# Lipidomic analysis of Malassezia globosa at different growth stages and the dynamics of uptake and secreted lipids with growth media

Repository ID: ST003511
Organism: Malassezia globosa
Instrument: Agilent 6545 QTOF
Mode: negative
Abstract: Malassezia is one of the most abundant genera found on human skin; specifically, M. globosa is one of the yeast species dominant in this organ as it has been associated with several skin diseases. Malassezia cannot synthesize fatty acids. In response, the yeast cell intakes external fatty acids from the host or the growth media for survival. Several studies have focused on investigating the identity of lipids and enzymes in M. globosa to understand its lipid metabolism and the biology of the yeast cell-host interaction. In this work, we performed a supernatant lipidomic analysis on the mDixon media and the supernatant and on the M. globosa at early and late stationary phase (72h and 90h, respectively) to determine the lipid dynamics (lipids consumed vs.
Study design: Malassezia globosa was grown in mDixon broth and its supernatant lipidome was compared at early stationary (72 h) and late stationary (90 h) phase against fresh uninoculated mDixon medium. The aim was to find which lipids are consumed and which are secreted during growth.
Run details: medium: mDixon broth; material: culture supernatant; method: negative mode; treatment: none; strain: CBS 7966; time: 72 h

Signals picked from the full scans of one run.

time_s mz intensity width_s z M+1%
1365 567.381 1.3e3 8 - -
1365 294.182 1.3e3 5 - -
1365 289.058 1.3e3 3 - -
1365 240.061 1.2e3 9 - -
1365 414.328 9.8e2 13 - -
1365 995.879 1.5e3 7 1 62
1365 419.322 1.2e3 7 - -
1365 157.010 1.0e3 3 - -
1365 412.312 1.0e3 10 - -
1365 413.309 1.9e3 10 - -
1365 475.314 1.2e3 4 - -
1365 257.937 1.1e3 11 - -
1367 461.330 1.9e3 11 - -
1367 769.620 1.2e3 3 1 68
1367 769.623 1.4e3 7 1 59
1367 132.013 1.3e3 8 - -
1367 559.330 1.0e3 5 - -
1367 721.454 9.9e2 22 1 53
1368 471.334 1.2e3 6 - -
1368 202.019 1.2e3 9 - -
1368 104.021 2.0e3 2 - -
1369 203.016 1.5e3 12 - -
1369 128.001 1.1e3 12 - -
1369 104.001 1.3e3 5 - -
1369 161.004 9.7e2 8 - -
1370 190.020 1.1e3 5 - -
1370 235.006 1.0e3 4 - -
1371 558.317 9.9e2 10 - -
1371 200.059 9.9e2 5 - -
1371 312.173 9.4e2 19 - -
1371 160.008 1.2e3 11 - -
1371 163.003 1.0e3 4 - -
1371 1028.870 1.0e3 3 - -
1373 156.014 1.1e3 4 - -
1373 415.309 1.6e3 4 - -
1374 490.314 9.9e2 5 - -
1374 157.012 1.6e3 5 - -
1375 177.001 1.0e3 3 - -
1375 311.296 9.9e2 2 - -
1375 487.364 1.2e3 3 - -
1376 1792.387 2.2e3 5 1 83
1376 1789.386 1.3e3 6 1 165
1376 559.313 1.2e3 17 - -
1376 415.315 1.7e3 11 - -
1376 189.023 9.3e2 4 - -
1377 1675.393 2.0e3 4 1 136
1377 725.643 1.2e3 4 1 36
1377 371.067 1.0e3 5 - -
1378 118.996 1.4e3 1 - -
1378 297.048 1.6e3 5 - -
1378 102.005 1.3e3 17 - -
1381 207.010 9.8e2 24 - -
1382 513.328 1.0e3 27 - -
1383 265.149 1.4e3 8 - -
1383 186.956 9.8e2 9 - -
1383 813.601 1.5e3 5 - -
1383 313.080 1.6e3 4 - -
1383 593.131 1.2e3 3 - -
1384 314.079 9.3e2 2 - -
1384 175.874 1.0e3 4 - -
1385 165.041 2.0e3 7 - -
1385 415.324 1.1e3 2 - -
1385 218.929 1.6e3 8 - -
1386 415.309 1.3e3 2 - -
1387 559.324 1.3e3 11 - -
1387 147.009 1.2e3 10 - -
1387 531.318 2.0e3 20 - -
1387 559.313 1.1e3 10 - -
1388 415.316 1.4e3 3 - -
1388 558.327 9.3e2 11 - -
1388 982.991 1.1e3 13 - -
1388 490.317 1.5e3 11 1 37
1388 174.007 1.3e3 9 - -
1390 530.320 1.6e3 13 - -
1391 825.630 1.4e3 15 - -
1391 415.322 1.1e3 2 - -
1391 559.327 9.3e2 5 - -
1391 532.320 1.4e3 5 - -
1392 501.307 1.2e3 27 - -
1392 143.901 2.1e3 10 - -
1392 462.313 1.3e3 13 - -
1393 142.925 1.0e3 10 - -
1393 206.013 9.5e2 5 - -
1395 415.316 1.8e3 6 - -
1395 471.334 1.1e3 15 - -
1395 487.364 1.7e3 10 - -
1395 203.016 1.5e3 21 - -
1395 462.331 1.2e3 3 - -
1395 1676.393 1.7e3 7 - -
1395 149.009 1.5e3 4 - -
1395 313.219 1.4e3 7 - -
1395 132.868 1.3e3 9 - -
1395 1605.372 1.1e3 6 - -
1395 272.985 1.1e3 5 - -
1395 1455.338 1.0e3 5 - -
1396 452.296 2.3e3 10 - -
1396 204.018 2.2e3 3 - -
1396 399.313 1.7e3 12 - -
1396 429.303 1.4e3 6 - -
1396 1603.371 1.2e3 7 - -
1396 265.052 2.3e3 4 - -
1396 115.002 2.1e3 6 - -
1396 191.016 1.4e3 11 - -
1396 412.313 1.3e3 4 - -
1396 454.291 1.3e3 3 - -
1396 134.894 2.3e3 4 - -
1396 233.009 2.3e3 12 - -
1396 319.101 1.1e3 3 - -
1396 475.313 1.0e3 2 - -
1397 232.013 2.1e3 7 - -
1397 1677.393 2.0e3 7 1 129
1397 431.301 1.7e3 7 - -
1397 104.021 1.6e3 5 - -
1397 607.460 1.4e3 6 - -
1397 173.061 1.3e3 7 - -
1397 207.010 1.2e3 2 - -
1397 202.002 1.0e3 9 - -
1397 714.626 9.9e2 4 - -
1397 461.329 1.9e3 15 - -
1397 144.053 1.9e3 7 - -
1397 246.065 1.1e3 4 - -
1397 1604.372 1.0e3 8 - -
1397 509.318 2.5e3 6 1 39
1397 187.004 2.4e3 12 - -
1397 529.465 2.4e3 5 1 42
1397 289.058 1.8e3 5 - -
1397 165.001 1.7e3 3 - -
1397 275.057 1.6e3 8 - -
1397 305.048 1.5e3 7 - -
1397 200.059 1.4e3 5 - -
1397 318.104 1.3e3 4 - -
1397 201.056 1.3e3 6 - -
1397 190.005 1.1e3 6 - -
1397 460.335 1.0e3 2 - -
1397 403.270 1.0e3 4 - -
1398 186.007 2.3e3 9 - -
1398 713.621 1.7e3 6 - -
1398 203.000 1.6e3 9 - -
1398 261.004 1.5e3 7 - -
1398 136.892 1.2e3 5 - -
1398 276.058 1.2e3 4 - -
1398 1675.392 1.1e3 8 - -
1398 174.007 1.1e3 24 - -
1398 299.202 1.0e3 4 - -
1398 399.295 9.6e2 9 - -
1398 529.319 9.3e2 6 - -
1398 566.383 2.5e3 7 1 46
1398 500.365 2.3e3 7 - -
1398 416.325 2.2e3 11 - -
1398 260.008 2.0e3 4 - -
1398 202.019 1.4e3 5 - -
1398 264.056 1.2e3 4 - -
1398 383.319 1.1e3 6 - -
1398 298.048 1.0e3 7 - -
1398 304.052 1.7e3 3 - -
1398 114.005 1.5e3 5 - -
1398 240.060 1.4e3 4 - -
1398 161.004 1.4e3 5 - -
1398 217.052 1.3e3 6 - -
1398 247.061 1.1e3 8 - -
1398 142.925 1.0e3 4 - -
1399 371.067 1.6e3 7 - -
1399 274.060 1.5e3 4 - -
1399 172.064 9.6e2 4 - -
1399 205.014 2.4e3 9 - -
1399 418.326 1.9e3 12 - -
1399 157.013 1.8e3 7 - -
1399 224.030 1.1e3 6 - -
1399 448.317 1.0e3 4 - -
1399 430.272 2.5e3 6 1 26
1399 502.365 1.8e3 7 - -
1399 117.000 1.2e3 5 - -
1399 1529.354 1.2e3 6 - -
1400 444.322 1.5e3 9 - -
1400 419.320 9.7e2 5 - -
1400 429.303 1.4e3 6 - -
1400 415.323 2.4e3 7 - -
1400 415.308 2.2e3 7 - -
1401 132.013 1.4e3 10 - -
1401 413.309 2.4e3 11 - -
1401 755.626 1.8e3 5 - -
1401 219.028 1.1e3 4 - -
1401 488.366 9.7e2 5 - -
1401 133.010 1.8e3 6 - -
1401 503.303 9.7e2 3 - -
1402 415.319 2.2e3 4 - -
1402 177.002 9.9e2 15 - -
1402 443.320 9.7e2 15 - -
1404 769.621 1.3e3 8 1 76
1404 136.864 1.0e3 2 - -
1405 104.997 2.0e3 9 - -
1405 112.007 1.1e3 4 - -
1405 102.005 1.3e3 3 - -
1405 490.319 9.6e2 7 - -
1406 1867.403 1.9e3 4 1 73
1406 1749.412 1.9e3 5 - -
1406 1863.409 1.4e3 5 1 156
1406 156.014 9.6e2 2 - -
1406 415.315 1.8e3 3 - -
1409 207.010 9.2e2 3 - -
